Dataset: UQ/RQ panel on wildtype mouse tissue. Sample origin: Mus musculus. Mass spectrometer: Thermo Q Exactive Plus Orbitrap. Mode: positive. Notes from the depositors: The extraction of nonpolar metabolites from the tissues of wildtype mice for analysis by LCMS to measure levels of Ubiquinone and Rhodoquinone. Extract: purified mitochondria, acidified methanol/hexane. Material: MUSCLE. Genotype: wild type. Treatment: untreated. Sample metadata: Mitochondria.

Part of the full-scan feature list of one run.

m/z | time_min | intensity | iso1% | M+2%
935.709 | 8.69 | 2.4e4 | - | -
891.686 | 8.69 | 2.2e4 | 71 | -
774.453 | 8.69 | 1.6e4 | - | -
748.556 | 8.69 | 1.7e4 | - | -
732.555 | 8.70 | 1.9e4 | - | -
611.620 | 8.70 | 2.2e4 | - | -
793.598 | 8.70 | 1.8e4 | - | -
693.479 | 8.71 | 1.4e4 | - | -
865.499 | 8.71 | 2.2e4 | - | -
748.546 | 8.71 | 1.8e4 | - | -
689.526 | 8.71 | 1.6e4 | - | -
661.503 | 8.71 | 2.0e4 | - | -
601.475 | 8.71 | 1.7e4 | - | -
727.459 | 8.71 | 1.6e4 | - | -
776.580 | 8.72 | 1.7e4 | 74 | -
864.491 | 8.72 | 3.0e4 | - | -
854.581 | 8.72 | 1.5e4 | - | -
788.609 | 8.72 | 1.6e4 | - | -
693.472 | 8.72 | 1.6e4 | - | -
898.745 | 8.72 | 2.6e4 | 74 | -
941.714 | 8.72 | 1.5e4 | - | -
922.734 | 8.73 | 3.9e4 | - | -
870.709 | 8.73 | 2.6e4 | - | -
913.718 | 8.73 | 2.4e4 | 55 | -
933.699 | 8.73 | 2.2e4 | 45 | -
910.680 | 8.73 | 2.0e4 | - | -
935.708 | 8.73 | 2.4e4 | - | -
907.674 | 8.73 | 2.2e4 | - | -
760.580 | 8.73 | 1.9e4 | - | -
659.520 | 8.73 | 1.6e4 | - | -
639.617 | 8.73 | 1.5e4 | - | -
858.668 | 8.73 | 1.4e4 | - | -
879.605 | 8.73 | 2.3e4 | - | -
924.763 | 8.73 | 2.1e4 | - | -
791.554 | 8.73 | 2.0e4 | - | -
939.733 | 8.73 | 1.8e4 | - | -
649.442 | 8.73 | 1.8e4 | - | -
629.496 | 8.73 | 1.5e4 | - | -
661.509 | 8.74 | 2.1e4 | - | -
936.713 | 8.74 | 1.5e4 | - | -
938.724 | 8.74 | 1.4e4 | - | -
885.692 | 8.74 | 2.6e4 | 73 | -
925.757 | 8.74 | 1.6e4 | 65 | -
915.702 | 8.74 | 1.5e4 | - | -
837.590 | 8.74 | 1.4e4 | - | -
836.585 | 8.74 | 1.4e4 | - | -
937.718 | 8.75 | 2.6e4 | - | -
605.419 | 8.75 | 2.0e4 | - | -
935.719 | 8.75 | 2.0e4 | - | -
863.613 | 8.75 | 1.5e4 | - | -
777.580 | 8.75 | 1.4e4 | - | -
601.465 | 8.75 | 1.8e4 | - | -
865.652 | 8.75 | 1.5e4 | - | -
751.524 | 8.75 | 1.9e4 | - | -
836.581 | 8.75 | 1.6e4 | - | -
702.519 | 8.76 | 1.8e4 | - | -
659.509 | 8.76 | 1.5e4 | - | -
910.686 | 8.76 | 2.0e4 | - | -
645.505 | 8.76 | 1.9e4 | - | -
639.605 | 8.76 | 1.5e4 | - | -
748.555 | 8.76 | 1.7e4 | - | -
817.448 | 8.77 | 2.1e4 | - | -
870.713 | 8.77 | 2.0e4 | - | -
793.605 | 8.77 | 1.7e4 | - | -
939.737 | 8.77 | 1.6e4 | - | -
881.641 | 8.77 | 1.4e4 | - | -
937.718 | 8.77 | 2.3e4 | - | -
892.694 | 8.77 | 1.7e4 | - | -
702.536 | 8.77 | 2.0e4 | - | -
792.585 | 8.77 | 1.9e4 | - | -
690.525 | 8.77 | 1.7e4 | - | -
792.592 | 8.77 | 2.1e4 | - | -
673.537 | 8.77 | 1.5e4 | - | -
705.510 | 8.77 | 1.4e4 | - | -
721.500 | 8.78 | 1.4e4 | - | -
912.712 | 8.79 | 2.2e4 | - | -
767.531 | 8.79 | 1.8e4 | - | -
788.622 | 8.79 | 1.4e4 | - | -
732.560 | 8.79 | 1.9e4 | - | -
669.432 | 8.79 | 1.9e4 | - | -
865.491 | 8.79 | 1.7e4 | - | -
793.593 | 8.79 | 1.7e4 | - | -
788.607 | 8.79 | 1.8e4 | 55 | -
749.541 | 8.80 | 1.4e4 | - | -
702.537 | 8.81 | 2.0e4 | - | -
643.520 | 8.81 | 1.8e4 | - | -
649.447 | 8.81 | 1.7e4 | - | -
630.622 | 8.81 | 2.5e4 | - | -
898.746 | 8.81 | 2.3e4 | - | -
868.696 | 8.81 | 1.9e4 | - | -
910.701 | 8.81 | 1.5e4 | - | -
647.463 | 8.81 | 1.4e4 | - | -
614.489 | 8.82 | 2.9e4 | - | -
937.717 | 8.82 | 2.4e4 | - | -
730.564 | 8.82 | 2.2e4 | - | -
649.444 | 8.82 | 1.6e4 | 58 | -
689.532 | 8.82 | 1.6e4 | - | -
710.512 | 8.82 | 1.9e4 | - | -
732.550 | 8.83 | 1.7e4 | - | -
677.486 | 8.83 | 1.6e4 | - | -
